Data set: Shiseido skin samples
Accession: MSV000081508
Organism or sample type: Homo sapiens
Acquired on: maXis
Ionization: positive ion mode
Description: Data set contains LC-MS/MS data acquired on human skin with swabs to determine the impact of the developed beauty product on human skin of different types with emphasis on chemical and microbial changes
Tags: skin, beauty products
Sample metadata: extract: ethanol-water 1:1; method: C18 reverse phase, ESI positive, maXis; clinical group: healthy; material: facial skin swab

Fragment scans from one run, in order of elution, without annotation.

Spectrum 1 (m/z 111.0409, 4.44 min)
Major, 25 to 60%: 101.121
Dominant, over 60%: 90.005	88.024

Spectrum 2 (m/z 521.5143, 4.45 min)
Minor, 5 to 25%: 467.492	427.338	498.512	507.985	507.161	319.017	136.164	349.901	463.811	256.879	444.234	468.470	454.340	417.254	456.833	342.929	509.013	442.500	498.986	321.914	310.906	233.927	333.047	100.110	331.150	454.953	292.908	482.315	506.822	510.608	259.117	476.865	87.046	343.182
Major, 25 to 60%: 480.488
Dominant, over 60%: 507.499

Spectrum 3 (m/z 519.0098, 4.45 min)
Minor, 5 to 25%: 356.162	398.438	154.130	486.122	293.023	451.502	277.856	139.055	493.797	517.006	507.651	229.925	331.880	406.967	472.328	492.290	502.983	364.926	362.928	480.223	498.975	289.262	291.100	320.236	460.809	507.446	300.200
Major, 25 to 60%: 489.287	378.838	466.491	276.778	468.788	507.997	345.086	405.857
Dominant, over 60%: 507.498

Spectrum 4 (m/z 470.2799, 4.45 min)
Minor, 5 to 25%: 237.176
Major, 25 to 60%: 177.113	381.878	103.078	439.700	341.885	95.086	307.001	432.854	156.074	343.780	105.084	434.867	306.909	191.122	202.120	338.135	377.224	401.080	342.834	386.254	426.795	284.866	468.733	117.093	454.817	221.282	318.854	389.381	324.219	440.819	306.156	429.347	430.502
Dominant, over 60%: 470.273	467.259

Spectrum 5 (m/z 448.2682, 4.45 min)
Major, 25 to 60%: 427.329	340.159	289.106	293.145	439.855	446.342	206.148	184.939	271.918	243.157	379.118	349.161	202.114	272.063	289.878	201.122	314.853	429.829	202.953	360.815	280.931	330.254	262.922	189.041	139.057	419.832	436.902	356.807	389.219	414.857	351.862
Dominant, over 60%: 440.186	430.852	428.845	381.186	227.126

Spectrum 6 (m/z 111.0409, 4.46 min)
Trace, up to 5%: 87.099	97.054	97.118	99.038	79.892	99.896
Minor, 5 to 25%: 99.014	102.033	87.006	109.039	79.018	96.011	100.029
Dominant, over 60%: 97.030	88.024

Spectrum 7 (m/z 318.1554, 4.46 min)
Minor, 5 to 25%: 134.023	223.884	236.854	221.194	170.998	250.903	298.868	243.017	232.934	137.098	208.107	216.119	290.892	274.215	98.978	282.873	201.006	234.860	274.873	279.042	267.911	298.290	212.918	237.027	264.203	183.937	261.079	272.926	206.918
Major, 25 to 60%: 241.935	260.917	200.045	290.120	187.903	288.889
Dominant, over 60%: 318.151

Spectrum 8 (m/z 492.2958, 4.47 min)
Minor, 5 to 25%: 489.786	133.087	224.132	436.795	151.085	117.093	273.851	353.820	490.320	318.207	448.679	99.046	416.819	237.129	300.863	327.185	412.429	259.129	396.850	263.134	161.116	427.799	165.053	159.117	254.872	320.883	327.880	449.854	267.857	241.937
Major, 25 to 60%: 103.076
Dominant, over 60%: 492.291

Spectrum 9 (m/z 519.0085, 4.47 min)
Minor, 5 to 25%: 442.498	475.060	263.878	443.167	432.930	372.208	415.825	277.073	433.962	157.090	462.491	483.798	511.022	395.487	452.317	361.947	395.982	480.488	116.040	103.073	515.808	309.202	390.969	321.922	499.872	504.344	404.832	431.954	467.491	516.803	329.178	89.062	95.011	472.131
Major, 25 to 60%: 498.494
Dominant, over 60%: 507.499

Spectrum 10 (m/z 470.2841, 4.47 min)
Trace, up to 5%: 247.221
Minor, 5 to 25%: 446.860	347.238	325.133	408.233	452.970	353.871	432.814	450.853	467.844
Major, 25 to 60%: 410.851	231.105	177.119	307.165	386.823	456.144	372.888	301.165	368.000	93.068	179.126	161.119	327.820	103.075	349.965	304.158	448.251	362.872	133.106	401.252	411.281
Dominant, over 60%: 89.061	467.271

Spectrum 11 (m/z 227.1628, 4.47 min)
Minor, 5 to 25%: 96.950
Major, 25 to 60%: 209.957	170.048	165.029	195.045	185.043
Dominant, over 60%: 227.164

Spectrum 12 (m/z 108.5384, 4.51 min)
Minor, 5 to 25%: 78.883
Major, 25 to 60%: 89.964
Dominant, over 60%: 88.026

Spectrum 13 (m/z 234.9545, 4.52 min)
Trace, up to 5%: 167.822	216.944	199.154
Minor, 5 to 25%: 211.989	175.941	182.940	146.058	193.950	166.927	86.109	211.959	198.919	198.940
Dominant, over 60%: 234.955

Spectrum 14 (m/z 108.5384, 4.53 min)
Major, 25 to 60%: 97.029	100.035
Dominant, over 60%: 89.963	88.025	91.055

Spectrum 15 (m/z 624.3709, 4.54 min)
Trace, up to 5%: 191.128	133.098	468.863	417.155	283.917	240.986	450.857	386.995	401.026	457.867	489.141	189.151	601.322	277.180	507.812	570.260	291.005
Minor, 5 to 25%: 621.883	622.034	621.356	407.867	177.110	147.106	433.240	408.874	564.105	371.995	496.792	496.852	563.235	434.318	435.323	576.688	273.046	382.850
Dominant, over 60%: 624.369

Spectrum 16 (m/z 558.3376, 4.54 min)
Minor, 5 to 25%: 555.328	482.876	468.341	456.811	426.799	350.904	133.087	532.053	233.079	97.102	422.509	352.009	372.806	321.142	344.683	89.062	331.897	117.090	209.078	141.109	177.118	555.855	137.005	392.831	147.106	343.028	540.782	497.135	541.362	397.819	185.077	305.113	316.869	522.847	511.199
Dominant, over 60%: 558.331

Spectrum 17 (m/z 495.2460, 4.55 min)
Major, 25 to 60%: 468.667	254.973	312.838	354.340	379.286	312.364	398.867	409.871	473.915	447.167	369.869	373.851	184.131	276.853	369.362	460.650	476.919	330.877	338.892	345.221	466.494	475.150	356.362	451.491	207.102	394.844
Dominant, over 60%: 430.341	371.849	285.808	388.814	471.156	478.875	287.140	241.938	295.826	175.934

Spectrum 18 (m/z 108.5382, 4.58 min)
Minor, 5 to 25%: 89.506	91.317	101.350	108.537
Major, 25 to 60%: 98.513	88.024
Dominant, over 60%: 90.528	99.533

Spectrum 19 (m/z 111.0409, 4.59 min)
Trace, up to 5%: 91.026
Major, 25 to 60%: 88.026	79.021	101.014	100.031	106.918	109.038
Dominant, over 60%: 97.031

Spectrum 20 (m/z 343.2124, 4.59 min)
Minor, 5 to 25%: 236.952	248.111	232.934	329.288	307.098	253.918	215.920	315.057	231.092	341.195	286.860	83.083	341.273	274.896	318.867	297.174	279.881	157.096	290.799	323.681
Dominant, over 60%: 343.213

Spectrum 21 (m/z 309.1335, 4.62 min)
Trace, up to 5%: 272.907
Minor, 5 to 25%: 289.907	301.915	306.935	300.924	265.879	269.925	139.152	289.989	307.195	194.916	244.880	248.947	249.180	212.917	251.905	260.913
Major, 25 to 60%: 145.100	251.863	301.078	292.902
Dominant, over 60%: 309.130

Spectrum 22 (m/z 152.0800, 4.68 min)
Minor, 5 to 25%: 120.085	132.913
Major, 25 to 60%: 142.011	132.962	141.078	150.076	129.059	120.052
Dominant, over 60%: 138.022	152.080	111.051	116.001	139.027	138.067

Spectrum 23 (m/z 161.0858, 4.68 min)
Minor, 5 to 25%: 138.023	134.029	125.982	133.061	98.003
Major, 25 to 60%: 161.084	144.002	139.056	84.958	150.077	138.072	149.981	129.061
Dominant, over 60%: 152.077

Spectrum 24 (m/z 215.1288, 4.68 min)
Trace, up to 5%: 174.971	177.206
Minor, 5 to 25%: 215.129	191.075	198.966	196.958	202.949	193.060	106.061
Dominant, over 60%: 105.055

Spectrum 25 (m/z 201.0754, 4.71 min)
Minor, 5 to 25%: 158.974	188.976
Dominant, over 60%: 201.073

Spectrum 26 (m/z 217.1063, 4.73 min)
Trace, up to 5%: 191.942	176.951
Minor, 5 to 25%: 135.943
Dominant, over 60%: 217.104

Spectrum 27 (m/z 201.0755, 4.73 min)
Minor, 5 to 25%: 191.941	181.995
Dominant, over 60%: 201.073

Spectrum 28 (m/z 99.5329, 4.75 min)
Major, 25 to 60%: 97.012
Dominant, over 60%: 90.526	99.531

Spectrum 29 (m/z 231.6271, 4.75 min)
Minor, 5 to 25%: 226.958	154.034	214.241
Major, 25 to 60%: 219.134	160.958	228.951	88.077	225.223	195.219	203.999	116.002	229.998	217.104
Dominant, over 60%: 212.975	223.118	222.013	134.944	214.118

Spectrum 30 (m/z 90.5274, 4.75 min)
Minor, 5 to 25%: 79.018
Dominant, over 60%: 88.022

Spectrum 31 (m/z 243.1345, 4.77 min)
Trace, up to 5%: 239.930	217.107	232.265
Minor, 5 to 25%: 223.118	203.999	205.115	202.952	212.972	229.203	222.010	225.119	224.123	230.932	185.906	205.000	226.125	230.990	215.057	234.964
Major, 25 to 60%: 232.125
Dominant, over 60%: 243.132	234.129

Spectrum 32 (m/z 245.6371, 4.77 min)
Minor, 5 to 25%: 91.053	196.113	176.972	222.753	242.024	223.120	227.063	243.090	204.917	84.081	206.987	236.124	232.127	230.925	174.979	215.036	228.957	167.881	188.967	222.012	241.025	234.076	227.016	216.112	232.289
Major, 25 to 60%: 243.134	235.121
Dominant, over 60%: 234.128

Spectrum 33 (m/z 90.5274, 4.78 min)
Minor, 5 to 25%: 80.137
Major, 25 to 60%: 79.021	90.524
Dominant, over 60%: 88.022	75.013

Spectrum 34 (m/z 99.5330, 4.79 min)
Minor, 5 to 25%: 80.989
Major, 25 to 60%: 79.017	97.029
Dominant, over 60%: 88.025

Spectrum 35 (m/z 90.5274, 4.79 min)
Major, 25 to 60%: 80.538
Dominant, over 60%: 88.022

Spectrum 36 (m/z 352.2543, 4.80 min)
Trace, up to 5%: 293.858
Minor, 5 to 25%: 154.986	293.215	317.008	306.278	274.896	332.396	349.912	306.065	291.901	341.397	339.907	331.206	186.080	234.951	274.870	289.965	328.839	257.041	184.063	236.861	263.085	278.856	338.907	166.056	295.088	246.073	276.952	294.919	336.917	276.213	314.830
Dominant, over 60%: 352.250

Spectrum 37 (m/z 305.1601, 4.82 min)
Trace, up to 5%: 303.177	215.974
Minor, 5 to 25%: 249.904	193.050	286.936	239.138	285.185	209.057	249.043	213.186	251.076	303.315	259.126	285.279	194.911	224.102	303.119	286.215	303.149
Dominant, over 60%: 305.157

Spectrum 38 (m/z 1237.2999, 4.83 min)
Trace, up to 5%: 455.358	1169.624	849.950	756.166	282.245	281.251	318.087	250.254	581.030	1021.426	1077.867	538.171	251.287	576.109	369.140	299.274	402.062	1039.807	197.190	313.195	317.808	1044.270	644.763
Minor, 5 to 25%: 317.288	298.278	318.290
Major, 25 to 60%: 280.263
Dominant, over 60%: 316.286

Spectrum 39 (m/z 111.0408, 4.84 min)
Minor, 5 to 25%: 80.024	91.936
Major, 25 to 60%: 74.977	87.001	91.028	104.975
Dominant, over 60%: 88.021	100.033	79.018	97.029

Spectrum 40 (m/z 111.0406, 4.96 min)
Major, 25 to 60%: 87.005	79.018	111.038	91.971
Dominant, over 60%: 96.009	97.031
